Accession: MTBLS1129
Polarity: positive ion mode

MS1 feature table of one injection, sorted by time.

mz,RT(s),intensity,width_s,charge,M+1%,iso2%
576.321,194,3.5e4,2,-,-,-
560.971,194,2.6e4,2,3,104,-
576.075,194,2.2e4,2,2,89,-
791.422,194,2.0e4,2,2,54,-
791.671,194,1.7e4,2,-,-,-
576.824,194,9.5e3,2,-,-,-
738.902,194,8.4e3,2,2,77,-
689.897,194,7.9e3,3,-,-,-
744.394,194,6.9e3,3,-,-,-
573.619,194,6.9e3,2,3,95,-
767.760,194,6.8e3,3,3,124,-
768.418,194,6.1e3,3,-,-,-
633.541,194,1.7e4,2,-,-,-
633.140,194,1.1e4,2,-,-,-
633.944,194,6.5e3,2,-,-,-
641.125,194,5.9e3,2,-,-,-
524.066,195,8.5e3,3,-,-,-
802.749,195,7.6e3,3,-,-,-
645.848,195,4.9e4,3,-,-,-
626.839,195,2.3e4,2,2,44,-
860.119,195,2.2e4,2,3,151,-
655.083,195,2.1e4,2,-,-,-
633.345,195,2.1e4,3,-,-,-
626.588,195,1.6e4,2,2,117,-
524.469,195,1.0e4,2,-,-,-
646.346,195,9.8e3,2,-,-,-
655.585,195,7.9e3,2,-,-,-
802.083,195,7.7e3,2,3,138,-
872.769,195,7.2e3,3,3,148,-
651.089,195,5.8e3,2,-,-,-
655.338,195,1.4e4,3,-,-,-
622.347,196,3.7e4,2,2,64,-
633.336,196,2.0e4,2,2,47,-
427.882,196,1.6e4,2,3,67,-
641.323,196,1.5e4,2,2,58,-
601.217,196,9.8e3,2,-,-,-
232.169,196,6.1e3,2,-,-,-
259.199,196,2.3e4,2,1,15,-
718.692,196,1.7e4,2,-,-,-
203.063,196,1.1e4,4,1,14,-
733.061,196,1.0e4,2,3,114,-
686.365,196,6.9e3,3,3,91,-
666.346,196,3.8e4,2,2,67,-
567.296,196,3.4e4,2,2,54,-
718.028,196,2.8e4,2,3,111,-
548.513,196,9.2e3,1,-,-,-
548.262,196,8.7e3,2,2,74,-
730.676,196,6.5e3,2,3,122,-
274.178,196,3.5e4,2,-,-,-
457.218,196,1.1e4,2,3,77,-
391.182,196,7.9e3,2,3,62,-
255.945,197,1.1e4,3,-,-,-
256.168,197,9.4e3,3,-,-,-
609.991,197,6.5e3,2,3,103,-
677.325,197,1.3e4,3,2,79,-
641.809,197,8.9e3,2,2,60,-
631.339,197,6.6e3,2,-,-,-
299.108,198,2.9e4,3,1,13,-
566.017,198,9.5e3,3,2,89,-
732.394,198,9.4e3,2,2,47,-
557.307,198,3.8e4,2,3,72,-
741.704,198,3.4e4,2,3,131,-
645.660,198,1.2e4,3,3,96,-
566.272,198,1.1e4,2,2,42,-
749.371,198,9.4e3,2,-,-,-
406.653,198,8.9e3,2,2,45,-
754.352,198,8.1e3,2,3,117,-
165.046,199,6.5e3,48,-,-,-
835.450,199,6.4e3,3,2,63,-
285.131,199,1.4e4,2,-,-,-
575.991,199,1.0e4,3,3,99,-
557.812,199,9.2e3,2,-,-,-
567.542,199,8.6e3,2,2,62,-
558.306,199,7.1e3,2,-,-,-
743.393,199,4.7e4,2,3,119,-
567.285,199,8.7e3,2,2,107,-
596.054,199,7.9e3,2,-,-,-
752.400,199,7.9e3,2,2,64,-
756.037,199,6.8e3,2,3,140,-
595.799,199,6.6e3,2,2,104,-
794.393,199,6.5e3,2,-,-,-
759.411,199,5.9e3,2,-,-,-
752.149,199,5.8e3,2,2,135,-
185.114,200,2.6e4,2,-,-,-
781.415,200,2.5e4,2,3,148,-
705.145,200,2.3e4,3,-,-,-
846.068,200,1.8e4,4,-,-,-
591.649,200,1.6e4,2,3,103,-
846.272,200,1.1e4,3,-,-,-
705.484,200,1.0e4,2,-,-,-
775.355,200,9.0e3,2,3,91,-
846.379,200,7.5e3,3,-,-,-
247.083,200,7.4e3,3,-,-,-
651.215,200,6.4e3,3,-,-,-
769.335,200,2.5e4,2,-,-,-
689.017,200,2.4e4,2,1,30,-
582.023,200,2.1e4,2,2,38,-
705.310,200,1.9e4,5,-,-,-
581.769,200,1.7e4,1,2,101,-
846.169,200,1.6e4,4,-,-,-
769.520,200,1.2e4,4,-,-,-
361.140,200,1.2e4,2,-,-,-
611.977,200,1.1e4,2,3,99,-
465.819,200,7.6e3,2,-,-,-
714.648,200,7.6e3,3,-,-,-
247.086,200,6.9e3,4,-,-,-
526.503,200,6.4e3,2,2,77,-
701.663,200,5.7e3,2,3,106,-
689.687,200,1.7e4,2,-,-,-
762.379,200,1.3e4,2,2,70,-
255.942,200,1.1e4,5,-,-,-
766.706,200,8.0e3,2,-,-,-
526.753,200,7.0e3,2,2,47,-
412.121,200,6.1e3,2,-,-,-
857.475,200,5.8e3,5,-,-,-
603.622,201,1.5e4,2,3,63,-
939.847,201,9.5e3,4,-,-,-
819.400,201,7.8e3,2,-,-,-
869.920,201,6.2e3,2,2,93,-
602.620,201,6.1e3,2,3,91,-
240.150,201,2.2e4,2,1,18,-
370.507,201,2.7e4,2,3,55,-
555.253,201,1.6e4,2,2,60,-
547.266,201,8.7e3,2,-,-,-
939.745,201,8.2e3,3,3,121,-
680.356,201,6.1e3,3,-,-,-
536.517,201,5.8e3,1,-,-,-
722.883,201,1.3e4,3,2,104,-
939.961,201,1.1e4,4,-,-,-
650.826,202,1.1e4,2,-,-,-
197.170,202,1.1e4,2,-,-,-
490.277,202,1.0e4,2,2,64,-
650.577,202,9.0e3,2,-,-,-
272.936,202,8.6e3,3,-,-,-
940.185,202,8.3e3,3,-,-,-
680.363,202,7.2e3,3,-,-,-
650.326,202,6.4e3,3,-,-,-
940.295,202,5.8e3,3,-,-,-
461.229,202,3.0e4,2,1,26,-
927.434,202,1.7e4,2,2,93,-
483.210,202,1.3e4,2,1,25,-
679.765,202,1.2e4,2,-,-,-
566.639,202,1.2e4,2,3,59,-
618.629,202,1.0e4,2,3,96,-
679.959,202,1.0e4,2,-,-,-
650.568,202,9.5e3,3,2,123,-
631.610,202,9.2e3,2,-,-,-
680.164,202,7.7e3,2,-,-,-
692.815,202,6.7e3,2,-,-,-
639.026,202,6.4e3,2,3,82,-
566.469,202,6.3e3,2,2,111,-
675.662,202,6.0e3,3,-,-,-
566.968,202,7.3e3,3,-,-,-
474.862,202,6.5e3,2,3,83,-
659.324,203,1.6e4,2,3,106,-
501.223,203,9.1e3,2,-,-,-
532.991,203,7.7e3,2,-,-,-
709.984,203,5.8e3,2,3,115,-
697.336,203,3.0e4,2,3,108,-
614.829,203,8.8e3,2,2,65,-
532.745,203,6.8e3,2,2,71,-
998.755,203,6.0e3,3,-,-,-
548.805,203,1.9e4,3,2,63,-
656.156,203,7.5e3,2,-,-,-
655.957,204,8.7e3,3,-,-,-
755.056,204,6.6e3,3,-,-,-
819.693,204,6.5e3,2,2,58,-
656.360,204,6.2e3,2,-,-,-
664.362,204,6.1e3,2,2,74,-
427.666,204,2.5e4,1,-,-,-
509.139,204,2.2e4,2,1,22,33
377.184,204,2.1e4,2,1,17,42
126.127,204,1.8e4,2,-,-,-
463.143,204,1.8e4,3,1,19,39
855.373,204,1.6e4,2,1,42,87
447.383,204,1.3e4,2,-,-,-
526.129,204,9.0e3,2,-,-,-
451.164,204,6.0e3,3,-,-,-
922.505,204,5.9e3,3,-,-,-
389.208,204,9.5e3,2,1,15,-
699.009,204,6.3e3,2,-,-,-
625.922,205,1.7e4,2,-,-,-
634.818,205,1.6e4,2,2,65,-
626.127,205,1.5e4,2,-,-,-
625.726,205,1.0e4,2,1,28,-
626.324,205,1.0e4,3,-,-,-
782.411,205,7.3e3,2,-,-,-
626.527,205,7.2e3,2,-,-,-
642.306,205,6.9e3,2,3,98,-
521.772,205,6.2e3,2,3,62,-
962.952,205,6.1e3,2,2,112,-
812.415,205,2.4e4,2,1,40,-
654.143,205,2.3e4,2,-,-,-
654.542,205,1.3e4,2,-,-,-
817.418,205,6.9e3,2,2,76,-
817.673,205,6.8e3,2,-,-,-
521.941,205,6.2e3,2,-,-,-
388.193,205,4.3e4,2,2,42,-
654.343,205,2.3e4,3,-,-,-
545.288,205,1.6e4,2,3,66,-
